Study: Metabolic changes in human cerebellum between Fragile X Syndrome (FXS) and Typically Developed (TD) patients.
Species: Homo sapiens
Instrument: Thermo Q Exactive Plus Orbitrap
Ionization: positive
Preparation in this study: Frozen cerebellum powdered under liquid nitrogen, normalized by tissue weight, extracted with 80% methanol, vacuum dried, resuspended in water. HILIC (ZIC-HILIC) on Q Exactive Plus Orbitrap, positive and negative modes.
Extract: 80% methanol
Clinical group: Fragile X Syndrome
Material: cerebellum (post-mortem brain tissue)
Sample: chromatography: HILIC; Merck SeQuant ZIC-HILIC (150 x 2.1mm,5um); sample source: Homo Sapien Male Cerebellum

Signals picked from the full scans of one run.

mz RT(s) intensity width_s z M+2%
769.424 786 1.7e5 12 - -
714.807 786 4.0e4 23 - -
325.220 786 2.6e4 28 - -
122.077 786 2.3e4 17 - -
705.138 787 1.9e5 20 - -
705.055 787 1.2e5 25 3 -
704.971 787 9.6e4 13 3 -
705.472 787 7.7e4 22 - -
94.066 787 2.9e4 96 - -
418.379 787 2.8e4 33 - -
184.133 787 2.5e4 10 - -
796.540 787 2.4e4 30 - -
769.150 789 1.6e5 12 - -
147.065 789 2.5e4 42 - -
119.090 789 2.2e4 13 - -
166.046 789 1.9e4 25 - -
705.222 790 1.5e5 25 - -
650.975 790 6.3e4 22 - -
705.556 790 5.8e4 16 - -
208.133 790 3.1e4 19 - -
219.174 790 2.6e4 20 - -
249.893 790 2.4e4 26 - -
846.164 792 9.2e4 17 - -
769.606 792 8.7e4 12 - -
845.864 792 4.9e4 15 - -
258.206 792 2.4e4 16 - -
224.881 792 2.4e4 31 - -
845.964 793 4.9e4 12 - -
129.066 793 2.7e4 70 - -
651.207 795 3.7e4 10 - -
166.123 795 3.1e4 32 - -
120.102 795 2.7e4 154 - -
278.898 796 3.8e4 278 - -
147.076 796 2.3e4 39 - -
284.961 798 2.0e4 10 - -
143.154 799 2.4e4 38 - -
229.236 799 2.3e4 7 - -
212.081 799 2.1e4 22 - -
230.911 799 2.0e4 16 - -
285.181 800 2.4e4 25 - -
753.518 800 2.1e4 17 - -
201.160 800 1.8e4 22 - -
120.066 800 1.7e4 25 - -
74.099 802 5.2e4 6 - -
94.066 802 2.7e4 65 - -
195.088 802 2.5e4 74 - -
107.967 802 2.4e4 152 - -
124.044 802 2.1e4 26 - -
137.046 802 2.0e4 10 - -
174.007 802 2.0e4 9 - -
342.300 803 1.8e4 9 - -
136.087 805 2.9e4 317 - -
149.096 805 2.5e4 71 - -
197.154 805 2.0e4 23 - -
271.226 805 1.9e4 13 - -
182.190 805 1.9e4 17 - -
192.138 805 1.8e4 10 - -
211.169 806 2.8e4 15 - -
221.928 806 2.7e4 49 - -
241.216 806 2.5e4 15 - -
216.878 806 2.4e4 13 - -
143.118 806 2.0e4 10 - -
176.092 808 3.5e4 84 - -
119.040 808 2.3e4 12 - -
184.170 808 2.2e4 23 - -
256.175 808 2.0e4 22 - -
255.195 808 2.0e4 17 - -
250.927 809 5.7e4 298 - -
171.100 809 3.0e4 35 - -
164.107 809 3.0e4 52 - -
144.066 809 2.3e4 33 - -
147.065 811 2.9e4 96 - -
139.941 811 2.4e4 23 - -
165.068 811 2.2e4 10 - -
143.011 812 2.9e4 64 - -
182.165 812 2.6e4 13 - -
280.893 812 2.2e4 13 - -
399.250 812 2.2e4 52 - -
238.936 812 2.2e4 15 - -
253.216 812 2.1e4 26 - -
136.112 812 2.1e4 19 - -
133.975 812 1.9e4 19 - -
84.045 812 1.9e4 13 - -
246.863 812 1.8e4 20 - -
130.050 814 2.2e4 13 - -
133.097 814 1.8e4 10 - -
171.142 815 3.0e4 39 - -
119.090 816 3.0e4 29 - -
294.227 816 2.3e4 17 - -
219.027 816 2.1e4 13 - -
230.911 816 2.0e4 9 - -
98.060 816 2.0e4 7 - -
187.097 818 2.1e4 29 - -
257.914 818 1.8e4 16 - -
252.144 818 1.8e4 10 - -
212.081 821 2.8e4 86 - -
370.201 821 2.2e4 30 - -
271.227 821 2.1e4 13 - -
192.138 821 2.0e4 7 - -
155.957 822 2.3e4 84 - -
126.066 822 2.1e4 26 - -
144.927 824 1.6e5 243 - -
256.263 824 2.4e4 55 - -
155.047 824 2.1e4 10 - -
182.190 824 2.0e4 13 - -
201.123 824 2.0e4 15 - -
123.081 824 1.5e4 10 - -
169.122 825 2.0e4 10 - -
183.149 827 2.3e4 35 - -
120.066 827 2.0e4 12 - -
184.170 827 2.0e4 7 - -
119.086 828 1.8e5 90 - -
184.133 828 1.8e4 19 - -
212.106 830 5.5e4 42 - -
285.181 830 2.3e4 28 - -
201.992 830 1.9e4 20 - -
258.911 830 1.9e4 15 - -
159.157 830 1.9e4 10 - -
134.081 831 4.7e4 28 - -
183.186 831 2.7e4 67 - -
182.118 831 2.3e4 54 - -
196.876 831 2.1e4 22 - -
212.091 832 1.5e5 9 - -
140.996 832 3.0e4 135 - -
274.274 832 2.7e4 25 - -
195.138 832 2.7e4 44 - -
272.222 832 2.3e4 15 - -
126.103 832 2.1e4 30 - -
365.105 834 3.0e4 38 - -
249.893 834 2.2e4 60 - -
74.095 835 5.3e4 45 - -
247.897 835 2.8e4 94 - -
134.118 835 2.2e4 7 - -
203.971 835 2.0e4 12 - -
260.947 835 2.0e4 17 - -
169.086 835 1.8e4 19 - -
171.142 837 3.2e4 49 - -
194.154 837 2.0e4 38 - -
199.133 837 2.0e4 6 - -
84.045 837 1.8e4 12 - -
118.069 837 1.7e4 20 - -
157.097 838 2.7e4 129 - -
577.413 838 2.6e4 78 - -
255.232 838 2.5e4 20 - -
143.118 838 2.4e4 22 - -
155.997 838 1.9e4 16 - -
223.096 838 1.9e4 39 - -
208.133 840 2.9e4 64 - -
87.045 840 2.6e4 107 - -
239.106 840 2.6e4 33 - -
132.077 840 2.4e4 29 - -
143.154 840 2.3e4 7 - -
166.046 840 2.2e4 20 - -
184.170 840 1.9e4 6 - -
308.279 840 1.9e4 7 - -
213.123 840 1.7e4 12 - -
272.258 841 2.6e4 23 - -
74.090 841 2.5e4 19 - -
198.185 841 2.1e4 25 - -
182.190 843 2.7e4 32 - -
125.082 843 2.5e4 113 - -
187.144 843 1.4e4 15 - -
226.180 844 1.8e4 12 - -
133.097 844 1.6e4 16 - -
107.049 846 2.6e4 196 - -
216.878 846 2.3e4 83 - -
225.185 846 1.6e4 10 - -
137.025 847 2.2e4 55 - -
216.159 847 2.1e4 28 - -
254.898 848 3.0e4 163 - -
294.206 848 2.0e4 16 - -
156.984 848 1.5e4 7 - -
195.138 850 2.2e4 28 - -
184.181 850 2.2e4 51 - -
203.007 850 2.0e4 20 - -
199.011 850 1.7e4 10 - -
119.086 851 1.9e5 41 - -
209.154 851 2.9e4 67 - -
83.050 851 2.8e4 73 - -
187.097 851 2.3e4 38 - -
610.183 851 2.3e4 25 - -
388.181 851 2.2e4 10 - -
241.216 851 2.2e4 13 - -
316.285 851 1.9e4 26 - -
213.185 851 1.8e4 13 - -
342.300 851 1.7e4 15 - -
308.007 853 3.0e4 107 - -
171.157 853 3.0e4 25 - -
258.911 853 1.9e4 20 - -
255.232 853 1.7e4 9 - -
684.202 854 2.0e4 20 - -
166.123 854 2.0e4 35 - -
252.144 856 1.9e4 15 - -
197.165 856 1.9e4 28 - -
124.044 856 1.8e4 12 - -
105.045 857 2.4e4 26 - -
154.123 857 2.3e4 52 - -
204.123 857 2.3e4 23 - -
235.080 857 1.9e4 9 - -
203.971 857 1.9e4 15 - -
88.078 859 1.2e5 9 - -
134.081 859 3.7e4 19 - -
248.895 859 2.2e4 20 - -
120.089 859 2.1e4 15 - -
138.091 860 2.7e4 73 - -
143.154 860 2.4e4 15 - -
123.081 860 2.1e4 19 - -
370.201 860 2.0e4 38 - -
246.863 860 1.6e4 12 - -
137.096 860 1.4e4 10 - -
188.107 861 2.4e4 29 - -
302.196 861 1.9e4 15 - -
173.156 861 1.7e4 16 - -
388.181 863 1.9e4 13 - -
223.097 863 1.8e4 9 - -
213.947 863 1.8e4 17 - -
124.112 864 2.9e4 100 - -
290.269 864 2.6e4 42 - -
536.165 864 2.2e4 22 - -
197.154 864 2.2e4 65 - -
257.914 864 2.1e4 12 - -
136.112 864 2.0e4 35 - -
278.970 864 1.7e4 12 - -
227.164 866 2.1e4 52 - -
222.890 866 1.9e4 12 - -
165.091 866 1.5e4 13 - -
184.133 867 2.6e4 49 - -
196.876 867 2.3e4 26 - -
120.066 867 2.0e4 9 - -
84.064 867 1.6e4 7 - -
199.133 869 2.5e4 20 - -
164.107 869 2.5e4 103 - -
96.064 869 2.1e4 19 - -
342.139 869 2.1e4 16 - -
155.047 869 2.1e4 48 - -
272.258 869 2.1e4 17 - -
74.090 869 1.9e4 12 - -
139.941 869 1.8e4 13 - -
186.944 869 1.8e4 9 - -
140.082 869 1.7e4 12 - -
214.981 870 3.7e4 113 - -
488.358 870 3.2e4 70 - -
758.221 870 2.0e4 15 - -
230.911 870 1.8e4 30 - -
97.065 870 1.8e4 17 - -
182.009 872 3.5e4 99 - -
171.157 873 2.9e4 29 - -
183.149 873 2.6e4 62 - -
166.975 873 2.4e4 15 - -
132.077 873 2.2e4 15 - -
169.122 873 2.0e4 17 - -
238.936 875 2.2e4 48 - -
420.332 875 2.2e4 29 - -
213.947 875 1.9e4 19 - -
79.042 875 1.6e4 13 - -
300.217 876 2.6e4 46 - -
126.103 876 2.2e4 54 - -
212.109 876 2.2e4 17 - -
288.196 876 2.1e4 15 - -
399.250 876 1.8e4 16 - -
139.087 877 3.0e4 89 - -
198.185 877 2.1e4 35 - -
239.128 877 2.1e4 20 - -
533.387 877 2.0e4 33 - -
214.144 877 2.0e4 28 - -
171.100 879 3.2e4 35 - -
126.078 879 2.7e4 115 - -
316.285 879 2.7e4 46 - -
325.143 879 2.6e4 9 - -
390.348 879 2.2e4 19 - -
258.911 879 2.1e4 7 - -
197.165 879 2.0e4 22 - -
246.863 879 1.8e4 17 - -
274.274 880 2.8e4 61 - -
196.126 880 2.7e4 16 - -
237.944 880 1.8e4 13 - -
167.118 880 1.5e4 15 - -
129.066 882 3.0e4 84 - -
182.118 882 2.2e4 46 - -
126.066 882 2.1e4 17 - -
253.216 882 2.1e4 25 - -
151.087 882 1.9e4 22 - -
128.082 882 1.6e4 9 - -
244.227 883 2.3e4 12 - -
136.112 883 2.2e4 29 - -
211.133 883 1.9e4 12 - -
173.129 883 1.8e4 10 - -
134.118 883 1.7e4 26 - -
74.091 885 2.2e4 9 - -
154.123 886 2.2e4 36 - -
610.183 886 2.2e4 26 - -
174.149 886 2.1e4 20 - -
227.164 886 2.0e4 16 - -
309.041 888 3.3e4 166 - -
196.876 888 2.8e4 16 - -
235.080 888 2.2e4 22 - -
290.269 888 2.0e4 28 - -
255.232 888 2.0e4 25 - -
221.928 889 3.0e4 23 - -
258.170 889 2.4e4 100 - -
186.944 889 2.4e4 51 - -
302.196 889 1.9e4 20 - -
142.098 889 1.7e4 17 - -
119.086 891 1.8e5 67 - -
222.149 891 2.4e4 20 - -
198.149 891 1.9e4 49 - -
89.073 892 2.9e4 46 - -
137.025 892 2.5e4 45 - -
98.060 892 1.9e4 13 - -
83.050 893 2.7e4 15 - -
143.118 893 2.6e4 61 - -
220.170 893 1.8e4 10 - -
265.104 895 2.9e4 126 - -
180.138 895 2.8e4 147 - -
252.144 895 2.3e4 9 - -
399.250 895 2.0e4 13 - -
284.961 895 1.6e4 12 - -
74.095 896 5.0e4 33 - -
285.181 896 2.7e4 70 - -
258.243 896 1.8e4 12 - -
300.906 898 2.4e4 73 - -
166.123 898 2.0e4 10 - -
249.893 898 1.8e4 20 - -
241.216 898 1.5e4 15 - -
365.105 899 2.7e4 45 - -
159.157 899 2.4e4 38 - -
169.122 899 2.2e4 20 - -
166.065 899 2.1e4 19 - -
155.957 899 2.1e4 13 - -
96.064 899 1.9e4 38 - -
300.202 899 1.7e4 17 - -
195.088 901 2.7e4 45 - -
114.105 901 1.7e4 12 - -
128.082 901 1.7e4 9 - -
74.090 902 2.1e4 16 - -
203.971 902 2.0e4 22 - -
156.984 902 1.6e4 12 - -
212.082 904 2.5e4 29 - -
165.102 904 1.9e4 28 - -
118.069 904 1.7e4 16 - -
147.085 905 2.2e4 12 - -
196.126 905 1.9e4 12 - -
282.929 905 1.9e4 12 - -
260.947 905 1.9e4 17 - -
194.154 905 1.8e4 28 - -
240.855 905 1.8e4 12 - -
74.102 907 2.7e4 7 - -
212.128 907 2.5e4 7 - -
333.169 907 2.3e4 10 - -
251.201 907 2.2e4 25 - -
232.154 907 2.1e4 13 - -
271.227 908 2.5e4 106 - -
195.138 908 2.5e4 89 - -
142.098 908 2.4e4 19 - -
168.946 908 2.2e4 71 - -
196.876 909 3.0e4 65 - -
149.096 909 2.7e4 61 - -
192.920 909 2.3e4 7 - -
237.944 909 2.1e4 22 - -
225.185 909 1.9e4 15 - -
140.996 911 2.9e4 94 - -
126.066 911 2.5e4 78 - -
120.089 911 2.4e4 71 - -
239.128 911 2.0e4 20 - -
284.961 911 2.0e4 16 - -
308.007 912 3.4e4 87 - -
171.157 912 2.4e4 7 - -
244.154 912 1.6e4 10 - -
255.232 914 2.6e4 32 - -
226.180 914 2.4e4 16 - -
247.897 914 2.4e4 45 - -
370.201 914 2.4e4 15 - -
288.196 914 2.2e4 23 - -
249.893 914 1.7e4 17 - -
138.091 915 2.7e4 103 - -
204.123 915 2.3e4 25 - -
201.160 915 2.3e4 16 - -
216.878 915 2.1e4 13 - -
342.139 915 1.8e4 7 - -
238.936 915 1.8e4 9 - -
134.081 917 4.2e4 77 - -
437.345 917 3.1e4 141 - -
171.100 917 2.8e4 36 - -
342.300 917 1.8e4 15 - -
577.413 917 1.7e4 15 - -
223.097 918 2.4e4 41 - -
420.332 918 2.3e4 23 - -
198.185 918 1.9e4 33 - -
610.183 920 2.4e4 42 - -
134.118 920 2.1e4 32 - -
796.540 920 2.0e4 16 - -
156.984 920 1.6e4 15 - -
187.097 921 2.6e4 39 - -
184.133 921 1.9e4 28 - -
74.098 922 1.2e5 7 - -
190.050 922 2.6e4 86 - -
131.082 922 2.3e4 100 - -
137.025 922 2.0e4 7 - -
182.118 922 2.0e4 9 - -
370.201 922 1.7e4 12 - -
